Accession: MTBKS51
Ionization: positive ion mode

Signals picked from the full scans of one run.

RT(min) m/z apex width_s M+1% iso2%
16.54 600.484 1.4e2 8 - -
16.55 656.515 4.5e2 8 47 -
16.56 617.456 1.4e2 15 - -
16.57 608.590 1.4e2 7 - -
16.57 602.544 1.4e2 3 - -
16.57 612.491 4.1e2 8 48 -
16.57 573.440 1.8e2 11 - -
16.57 468.394 1.5e2 4 - -
16.58 101.070 4.5e2 122 - -
16.58 667.179 2.7e2 4 - -
16.58 668.183 2.1e2 4 - -
16.58 669.179 1.8e2 5 65 -
16.59 454.370 1.7e2 19 - -
16.60 568.467 3.8e2 8 46 -
16.60 586.476 1.4e2 4 - -
16.61 624.183 2.3e2 7 62 -
16.61 538.490 2.2e2 4 - -
16.61 562.504 1.5e2 6 - -
16.61 569.464 1.5e2 14 - -
16.62 610.166 1.4e3 9 60 45
16.62 524.450 3.6e2 3 - -
16.62 485.373 1.9e2 31 - -
16.62 529.408 2.0e2 21 - -
16.62 494.442 1.5e2 14 - -
16.63 445.308 1.3e2 10 - -
16.64 525.453 1.5e2 3 - -
16.64 441.345 1.4e2 7 - -
16.65 614.490 1.9e2 4 - -
16.65 480.422 1.9e2 16 51 -
16.67 391.272 1.8e3 5 36 -
16.67 413.258 5.4e2 4 31 -
16.67 149.023 4.5e2 5 12 -
16.67 279.156 2.6e2 4 - -
16.67 803.518 2.5e2 4 59 -
16.68 552.519 1.6e2 6 - -
16.68 167.033 1.3e2 5 - -
16.69 393.295 2.5e2 6 - -
16.70 371.305 2.5e2 4 31 -
16.70 622.602 1.4e2 7 - -
16.72 538.510 1.7e2 8 - -
16.72 576.531 1.5e2 4 - -
16.72 574.505 1.4e2 13 - -
16.73 482.411 1.8e2 12 - -
16.73 608.584 1.4e2 5 - -
16.73 445.315 1.4e2 11 - -
16.76 357.257 1.3e2 71 - -
16.77 588.524 1.3e2 21 - -
16.78 556.446 1.4e2 3 - -
16.79 568.553 1.4e2 5 - -
16.80 612.507 1.4e2 6 - -
16.81 564.530 1.8e2 8 - -
16.81 622.588 1.4e2 3 - -
16.82 592.559 1.8e2 12 - -
16.83 550.506 1.8e2 6 - -
16.83 605.537 1.3e2 7 - -
16.84 590.540 1.8e2 15 - -
16.84 659.517 1.3e2 4 - -
16.86 658.501 2.1e2 16 - -
16.87 524.473 2.0e2 4 - -
16.87 536.495 1.6e2 15 - -
16.87 526.416 1.6e2 7 - -
16.88 536.151 1.1e3 6 52 39
16.88 579.512 1.4e2 3 - -
16.89 482.412 1.9e2 5 - -
16.90 614.490 2.1e2 8 59 -
16.90 602.534 1.5e2 3 - -
16.91 454.373 1.5e2 4 - -
16.93 624.582 1.5e2 6 - -
16.95 396.325 1.5e2 8 - -
16.95 789.447 1.5e2 3 - -
16.95 764.509 4.8e3 4 45 15
16.95 769.463 1.1e3 5 48 17
16.95 585.435 1.1e3 4 43 -
16.95 778.521 8.3e2 4 49 16
16.95 834.547 4.9e2 4 53 25
16.95 1510.977 3.6e2 3 96 -
16.95 720.394 3.4e2 4 43 -
16.95 790.510 3.2e2 3 54 -
16.95 808.525 3.1e2 4 43 -
16.95 743.412 2.8e2 5 48 -
16.95 1515.934 2.4e2 4 85 44
16.95 747.489 2.3e2 4 - -
16.95 703.394 2.1e2 4 - -
16.95 792.535 2.1e2 3 59 -
16.95 767.502 2.0e2 5 - -
16.95 815.507 1.7e2 4 - -
16.95 732.428 1.6e2 3 51 -
16.95 847.542 1.6e2 4 - -
16.95 712.440 1.5e2 4 - -
16.95 634.596 1.5e2 17 - -
16.95 817.525 1.3e2 3 - -
16.96 738.455 7.9e2 4 46 -
16.96 698.427 4.5e2 4 48 -
16.96 658.405 3.2e2 3 - -
16.96 760.420 2.8e2 4 - -
16.96 785.438 2.7e2 5 61 -
16.96 848.559 2.2e2 4 51 -
16.96 752.473 1.9e2 4 54 -
16.96 800.457 1.8e2 4 - -
16.96 772.465 1.8e2 4 53 -
16.96 831.547 1.6e2 4 - -
16.96 663.371 1.6e2 3 46 -
16.96 692.402 1.4e2 4 - -
16.96 810.507 1.4e2 3 - -
16.98 1084.797 2.2e2 2 85 -
17.00 702.193 1.8e2 4 - -
17.00 588.524 1.4e2 14 - -
17.01 675.656 1.3e3 4 51 16
17.01 338.313 2.5e3 3 - -
17.01 339.335 1.6e3 6 - -
17.01 338.781 5.4e2 3 - -
17.01 338.866 4.2e2 3 - -
17.01 228.194 3.4e2 4 18 -
17.01 321.311 2.1e2 5 - -
17.01 563.479 2.0e2 5 - -
17.02 594.572 2.3e2 37 - -
17.02 650.625 1.7e2 13 - -
17.02 632.584 1.6e2 20 - -
17.02 582.573 1.6e2 23 - -
17.02 684.566 1.4e2 4 - -
17.03 340.352 2.6e2 3 - -
17.03 570.451 2.5e2 43 - -
17.03 592.556 2.4e2 56 - -
17.03 566.545 2.4e2 120 - -
17.03 564.521 2.2e2 12 - -
17.03 622.597 1.8e2 11 - -
17.03 556.441 1.8e2 30 - -
17.03 602.535 1.6e2 31 - -
17.03 656.542 1.6e2 7 - -
17.03 579.525 1.6e2 6 - -
17.03 506.445 1.6e2 13 - -
17.03 312.322 1.4e2 4 - -
17.03 601.492 1.4e2 5 - -
17.04 484.374 3.2e2 82 - -
17.04 954.581 3.1e2 7 63 28
17.04 528.403 2.6e2 73 - -
17.04 454.389 2.6e2 3 - -
17.04 614.481 2.5e2 4 - -
17.04 606.569 2.3e2 26 59 -
17.04 590.541 2.2e2 6 - -
17.04 959.538 2.0e2 8 61 -
17.04 496.444 1.8e2 4 - -
17.04 542.425 1.7e2 9 - -
17.04 573.453 1.5e2 10 - -
17.04 485.372 1.4e2 5 - -
17.05 526.421 2.2e2 61 - -
17.05 396.327 1.6e2 14 - -
17.05 759.202 1.4e2 16 - -
17.05 551.504 1.3e2 5 - -
17.06 612.516 1.7e2 6 - -
17.06 480.424 1.4e2 8 - -
17.06 440.352 2.7e2 69 - -
17.06 702.523 1.6e2 19 - -
17.06 613.489 1.4e2 4 - -
17.07 536.498 2.0e2 37 - -
17.07 576.527 1.9e2 30 - -
17.07 758.200 1.8e2 17 - -
17.08 550.511 2.2e2 54 - -
17.08 562.510 2.0e2 18 - -
17.08 618.568 2.0e2 46 - -
17.08 445.312 1.6e2 20 - -
17.08 603.523 1.6e2 9 - -
17.08 624.612 1.4e2 4 - -
17.09 586.479 1.8e2 9 - -
17.09 534.480 1.7e2 21 - -
17.09 646.590 1.6e2 6 - -
17.09 508.465 1.5e2 20 - -
17.09 630.568 1.5e2 19 - -
17.09 588.520 1.5e2 5 - -
17.09 565.524 1.4e2 9 - -
17.10 482.409 2.2e2 11 - -
17.10 600.489 2.0e2 12 - -
17.10 628.532 1.5e2 4 - -
17.10 480.430 1.4e2 21 - -
17.10 613.504 1.4e2 14 - -
17.11 576.522 2.0e2 4 - -
17.11 604.554 2.0e2 74 - -
17.11 571.456 1.6e2 31 - -
17.11 616.555 1.5e2 18 - -
17.12 580.555 2.3e2 33 - -
17.12 546.478 1.5e2 21 - -
17.12 594.574 2.1e2 14 - -
17.12 608.585 2.0e2 59 - -
17.12 410.339 1.7e2 4 - -
17.12 494.448 1.4e2 10 - -
17.12 485.376 1.4e2 44 51 -
17.13 524.493 2.0e2 7 - -
17.13 468.398 1.9e2 11 - -
17.13 607.573 1.4e2 5 - -
17.13 523.478 1.4e2 29 - -
17.14 684.574 1.4e2 7 - -
17.15 552.524 2.2e2 27 - -
17.15 522.483 1.7e2 45 - -
17.15 496.443 1.6e2 4 - -
17.15 542.429 1.5e2 3 - -
17.16 656.544 1.7e2 9 - -
17.16 596.589 1.5e2 16 - -
17.16 496.464 1.3e2 3 - -
17.17 566.536 2.0e2 6 - -
17.17 529.416 1.8e2 9 - -
17.17 468.391 1.7e2 7 - -
17.17 512.401 1.4e2 36 - -
17.17 658.498 1.6e2 32 51 -
17.19 648.609 1.6e2 48 - -
17.19 531.420 1.6e2 21 - -
17.19 593.552 1.4e2 9 - -
17.20 538.510 2.0e2 18 - -
17.20 607.562 1.5e2 3 - -
17.20 577.520 1.5e2 19 - -
17.20 487.365 1.4e2 9 - -
17.21 663.441 3.2e2 6 50 23
17.21 524.485 1.9e2 7 - -
17.21 588.529 1.4e2 12 - -
17.22 764.513 6.6e2 6 - -
17.22 610.598 1.6e2 19 - -
17.22 605.540 1.3e2 3 - -
17.23 763.493 6.3e2 6 - -
17.23 750.502 3.3e2 6 63 26
17.23 708.492 2.8e2 6 57 -
17.23 694.479 2.6e2 6 - -
17.23 419.312 2.0e2 17 - -
17.23 574.505 1.6e2 24 - -
17.23 765.527 2.7e2 7 - -
17.25 564.525 2.5e2 20 51 -
17.25 615.497 1.6e2 25 - -
17.25 506.450 1.4e2 19 - -
17.26 482.414 2.1e2 14 - -
17.26 588.519 1.5e2 6 - -
17.26 549.486 1.4e2 7 - -
17.26 535.477 1.3e2 20 - -
17.27 494.445 1.4e2 19 - -
17.27 582.577 1.4e2 10 - -
17.27 532.461 1.4e2 7 - -
17.28 540.529 1.4e2 41 - -
17.28 590.539 2.1e2 44 - -
17.28 454.372 2.0e2 16 - -
17.28 622.601 1.9e2 22 - -
17.28 510.481 1.7e2 37 - -
17.28 586.483 1.7e2 6 - -
17.29 396.324 1.5e2 4 - -
17.30 620.585 2.2e2 57 - -
17.30 529.411 1.6e2 13 - -
17.30 438.377 1.5e2 20 - -
17.30 607.558 1.4e2 3 - -
17.31 508.464 1.5e2 12 - -
17.31 700.199 1.4e2 8 44 -
17.31 579.543 1.4e2 12 - -
17.31 537.496 1.3e2 12 - -
17.31 658.599 1.3e2 4 - -
17.32 684.184 6.9e2 8 65 55
17.32 538.504 1.9e2 3 - -
17.32 600.492 1.8e2 4 - -
17.32 699.199 1.6e2 6 - -
17.32 445.314 1.6e2 3 - -
17.32 662.624 1.5e2 24 - -
17.32 630.562 1.4e2 3 - -
17.33 578.536 2.2e2 5 - -
17.33 698.203 2.1e2 8 - -
17.33 357.256 1.6e2 28 - -
17.33 554.541 1.5e2 33 - -
17.33 557.444 1.4e2 8 - -
17.34 636.612 1.7e2 32 - -
17.35 396.327 1.8e2 30 - -
17.35 522.486 1.6e2 5 - -
17.35 593.547 1.5e2 11 - -
17.37 560.494 1.6e2 34 - -
17.38 656.551 1.6e2 29 - -
17.38 587.486 1.4e2 7 - -
17.38 588.529 1.4e2 5 - -
17.39 860.639 1.7e2 8 56 -
17.39 622.591 1.6e2 4 - -
17.39 534.483 1.6e2 19 - -
17.39 582.567 1.5e2 7 - -
17.39 621.575 1.5e2 12 - -
17.39 531.425 1.4e2 7 - -
17.39 520.464 1.5e2 26 - -
17.40 634.599 1.9e2 34 - -
17.40 542.423 1.5e2 19 - -
17.41 816.612 2.0e2 6 57 -
17.41 628.525 1.6e2 11 - -
17.42 772.587 2.9e2 6 - -
17.42 607.559 1.6e2 5 - -
17.42 596.586 1.4e2 6 - -
17.43 600.490 1.8e2 5 - -
17.43 650.617 1.4e2 5 - -
17.44 700.577 2.0e2 11 - -
17.44 526.424 1.8e2 7 - -
17.44 646.591 1.6e2 8 - -
17.44 556.438 1.3e2 12 - -
17.44 546.479 1.3e2 14 - -
17.45 792.537 1.5e3 3 57 16
17.45 797.493 7.9e2 3 50 18
17.45 614.482 3.3e2 2 - -
17.45 806.556 3.2e2 4 62 -
17.45 728.567 3.2e2 5 46 -
17.45 613.472 3.1e2 3 - -
17.45 766.485 2.8e2 3 - -
17.45 771.442 1.9e2 3 - -
17.45 813.469 1.8e2 4 - -
17.45 526.415 1.7e2 17 - -
17.45 748.427 1.5e2 4 - -
17.45 549.491 1.5e2 16 - -
17.45 862.582 1.4e2 3 53 -
17.45 605.535 1.3e2 3 - -
17.46 520.458 1.6e2 5 - -
17.47 684.559 2.9e2 8 57 -
17.47 570.456 2.0e2 18 - -
17.48 468.399 1.8e2 6 - -
17.48 646.602 1.4e2 7 - -
17.49 640.522 3.1e2 3 51 -
17.49 594.569 2.1e2 15 - -
17.49 588.521 1.6e2 13 - -
17.50 606.570 2.2e2 28 61 -
17.50 654.557 1.4e2 4 - -
17.50 542.427 1.4e2 8 - -
17.50 521.461 1.4e2 13 - -
17.50 565.522 1.4e2 7 - -
17.51 596.494 2.3e2 7 - -
17.52 596.500 2.6e2 4 61 45
17.52 536.500 2.0e2 5 55 -
17.52 642.551 1.5e2 15 - -
17.52 601.483 1.5e2 6 - -
17.52 582.565 1.4e2 3 - -
17.53 454.375 2.0e2 11 - -
17.53 571.453 1.4e2 9 - -
17.54 552.500 3.2e2 3 - -
17.54 508.459 2.0e2 12 - -
17.54 570.449 2.0e2 3 - -
17.54 557.440 1.6e2 12 - -
17.54 650.626 1.5e2 5 - -
17.54 670.562 1.4e2 4 - -
17.54 605.543 1.3e2 7 - -
17.55 522.478 2.1e2 23 - -
17.55 586.476 1.8e2 9 - -
17.55 513.402 1.6e2 14 - -
17.56 564.527 2.2e2 17 - -
17.56 524.497 1.5e2 3 - -
17.57 614.499 2.2e2 6 - -
17.57 570.457 1.9e2 7 - -
17.57 699.580 1.7e2 21 - -
17.57 573.461 1.6e2 3 - -
17.59 102.128 2.2e2 83 - -
17.60 615.500 1.4e2 9 - -
17.61 401.279 2.4e2 47 30 -
17.61 357.256 2.1e2 17 28 -
17.61 776.207 1.7e2 3 78 76
17.62 445.310 2.2e2 22 - -
17.62 580.552 2.0e2 14 - -
17.62 531.414 1.7e2 4 - -
17.62 273.164 1.4e2 16 - -
17.65 454.366 1.6e2 4 - -
17.65 508.466 1.6e2 5 - -
17.66 566.535 2.2e2 14 - -
17.66 600.506 1.5e2 3 - -
17.66 487.368 1.4e2 12 - -
17.66 594.570 2.0e2 14 - -
17.66 646.594 1.7e2 6 - -
17.68 410.343 1.9e2 56 - -
17.68 602.529 1.6e2 7 - -
17.68 560.489 1.4e2 3 - -
17.68 556.435 1.4e2 4 - -
17.69 576.522 1.9e2 12 - -
17.69 496.441 1.8e2 8 - -
17.69 588.523 1.7e2 14 - -
17.69 648.612 1.6e2 7 - -
17.69 366.312 1.5e2 9 - -
17.69 610.600 1.4e2 10 - -
17.69 577.516 1.3e2 3 - -
17.70 552.519 2.0e2 8 - -
17.70 520.466 1.5e2 8 - -
17.70 535.474 1.5e2 18 - -
17.70 452.399 1.4e2 8 - -
17.71 622.596 2.0e2 19 - -
17.71 562.507 1.8e2 10 - -
17.71 650.627 1.4e2 6 - -
17.71 571.461 1.4e2 13 - -
17.72 454.372 2.1e2 7 - -
17.72 548.495 2.0e2 78 - -
17.72 634.599 1.7e2 13 54 -
17.72 658.492 1.3e2 12 - -
17.72 572.452 2.3e2 13 - -
17.72 580.556 2.0e2 9 47 -
17.72 700.579 2.0e2 6 - -
17.72 590.533 1.9e2 6 - -
17.72 529.419 1.7e2 11 - -
17.72 540.522 1.5e2 3 - -
17.72 644.580 1.4e2 8 - -
17.72 587.487 1.4e2 8 - -
17.73 536.496 1.9e2 13 - -
17.73 600.498 1.8e2 5 - -
17.73 574.506 1.6e2 14 - -
17.73 510.479 1.5e2 18 - -
17.73 494.447 1.5e2 15 - -
17.73 557.448 1.4e2 9 - -
17.73 523.478 1.3e2 7 - -
17.74 646.602 1.6e2 7 - -
17.74 547.465 1.5e2 5 - -
17.74 662.621 1.4e2 9 - -
17.74 517.427 1.4e2 4 - -
17.74 543.434 1.3e2 50 - -
